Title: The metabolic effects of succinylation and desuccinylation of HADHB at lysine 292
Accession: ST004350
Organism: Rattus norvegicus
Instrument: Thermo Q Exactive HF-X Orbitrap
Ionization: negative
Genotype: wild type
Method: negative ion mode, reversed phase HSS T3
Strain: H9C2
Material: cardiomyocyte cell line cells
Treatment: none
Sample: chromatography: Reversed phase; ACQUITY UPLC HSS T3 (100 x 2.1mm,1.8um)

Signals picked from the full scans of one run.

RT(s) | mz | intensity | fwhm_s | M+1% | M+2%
74 | 416.8261 | 1.1e6 | 21 | - | -
74 | 254.0800 | 1.1e6 | 5 | - | -
74 | 256.8764 | 1.1e6 | 14 | - | -
74 | 274.8389 | 1.0e6 | 11 | - | -
74 | 263.0432 | 4.4e6 | 9 | - | -
74 | 282.0834 | 2.9e6 | 9 | - | -
74 | 267.0734 | 2.8e6 | 9 | - | -
74 | 146.9823 | 2.2e6 | 9 | - | -
74 | 318.0617 | 1.6e6 | 3 | - | -
74 | 117.9275 | 1.6e6 | 15 | - | -
74 | 628.0550 | 1.5e6 | 10 | - | -
74 | 152.8828 | 1.5e6 | 13 | - | -
74 | 259.9700 | 8.7e5 | 13 | - | -
75 | 96.9865 | 8.4e5 | 13 | - | -
76 | 448.0039 | 2.4e6 | 25 | - | -
76 | 208.9821 | 1.9e6 | 7 | - | -
76 | 576.9061 | 9.8e5 | 14 | - | -
76 | 280.0354 | 6.9e5 | 5 | - | -
77 | 170.0230 | 1.2e6 | 4 | - | -
77 | 265.0402 | 1.2e6 | 8 | - | -
77 | 308.0056 | 1.1e6 | 10 | - | -
77 | 655.1060 | 8.7e5 | 4 | - | -
77 | 153.0214 | 8.4e5 | 8 | - | -
77 | 665.9398 | 8.0e5 | 3 | - | -
77 | 141.0094 | 7.6e5 | 5 | - | -
77 | 305.0682 | 5.7e6 | 5 | - | -
77 | 579.0244 | 2.3e6 | 8 | - | -
77 | 567.9598 | 1.2e6 | 10 | - | -
78 | 289.0085 | 4.1e6 | 10 | - | -
78 | 401.0160 | 1.6e6 | 6 | - | -
78 | 175.0245 | 5.5e5 | 6 | - | -
79 | 279.0387 | 5.1e6 | 4 | - | -
79 | 97.9582 | 5.8e5 | 22 | - | -
80 | 161.0445 | 5.1e6 | 20 | - | -
80 | 246.0165 | 4.9e6 | 6 | - | -
80 | 212.0892 | 4.1e6 | 13 | - | -
80 | 643.1141 | 1.8e6 | 7 | - | -
80 | 321.1223 | 1.3e6 | 4 | - | -
80 | 283.1628 | 8.9e5 | 3 | - | -
80 | 218.1029 | 4.7e6 | 18 | 15 | -
80 | 328.1143 | 7.2e5 | 5 | - | -
80 | 250.8607 | 6.4e5 | 5 | - | -
80 | 199.0189 | 6.4e5 | 7 | - | -
81 | 137.0345 | 2.9e6 | 6 | - | -
81 | 162.1078 | 1.1e6 | 7 | - | -
81 | 174.0221 | 1.1e6 | 10 | - | -
81 | 136.0394 | 6.9e5 | 13 | - | -
81 | 92.0104 | 6.7e5 | 7 | - | -
81 | 328.1670 | 6.1e5 | 4 | - | -
81 | 266.0052 | 5.7e5 | 19 | - | -
81 | 216.8803 | 5.7e5 | 10 | - | -
81 | 126.0298 | 4.9e5 | 13 | - | -
81 | 148.0617 | 4.2e5 | 4 | - | -
82 | 83.0241 | 5.1e6 | 8 | - | -
82 | 221.0662 | 1.8e6 | 16 | - | -
82 | 75.0077 | 1.5e6 | 22 | - | -
82 | 367.0544 | 8.1e5 | 3 | - | -
82 | 282.0674 | 7.4e5 | 4 | - | -
82 | 187.1077 | 6.9e5 | 8 | - | -
82 | 156.9145 | 6.1e5 | 19 | - | -
82 | 94.0288 | 6.0e5 | 9 | - | -
83 | 103.0389 | 4.4e6 | 18 | - | -
83 | 219.0765 | 3.3e6 | 6 | - | -
83 | 450.2354 | 1.0e6 | 4 | - | -
83 | 457.1579 | 9.2e5 | 7 | - | -
83 | 157.0764 | 9.1e5 | 6 | - | -
83 | 115.0582 | 8.8e5 | 15 | - | -
83 | 236.9778 | 6.5e5 | 8 | - | -
83 | 377.0322 | 6.3e5 | 10 | - | -
83 | 147.0654 | 6.2e5 | 14 | - | -
83 | 248.8631 | 6.1e5 | 22 | - | -
83 | 392.1199 | 5.9e5 | 7 | - | -
83 | 96.7187 | 5.9e5 | 7 | - | -
83 | 144.0654 | 1.2e6 | 20 | - | -
83 | 192.0327 | 1.0e6 | 17 | - | -
83 | 209.0598 | 9.0e5 | 10 | - | -
83 | 231.9807 | 6.2e5 | 6 | - | -
83 | 158.0890 | 6.1e5 | 52 | - | -
83 | 360.9695 | 5.9e5 | 7 | - | -
83 | 332.7981 | 5.5e5 | 7 | - | -
83 | 108.0444 | 5.2e5 | 10 | - | -
84 | 159.0290 | 1.7e6 | 24 | - | -
84 | 253.0927 | 6.5e5 | 21 | - | -
84 | 403.0214 | 5.4e5 | 4 | - | -
85 | 354.8263 | 8.0e5 | 10 | - | -
85 | 137.1357 | 5.1e5 | 4 | - | -
86 | 654.2698 | 8.5e5 | 6 | - | -
86 | 118.9682 | 3.2e6 | 58 | - | -
86 | 155.0703 | 5.8e5 | 20 | - | -
86 | 323.0273 | 5.3e5 | 6 | - | -
87 | 132.8667 | 7.1e5 | 15 | - | -
87 | 112.9408 | 5.5e5 | 13 | - | -
87 | 243.9662 | 4.2e5 | 5 | - | -
88 | 116.0421 | 4.1e6 | 12 | - | -
88 | 260.9760 | 2.3e6 | 20 | - | -
88 | 236.9306 | 1.6e6 | 19 | - | -
88 | 282.9573 | 1.4e6 | 14 | - | -
88 | 160.0428 | 1.2e6 | 8 | - | -
88 | 576.9136 | 9.7e5 | 10 | - | -
88 | 387.0269 | 7.7e5 | 16 | - | -
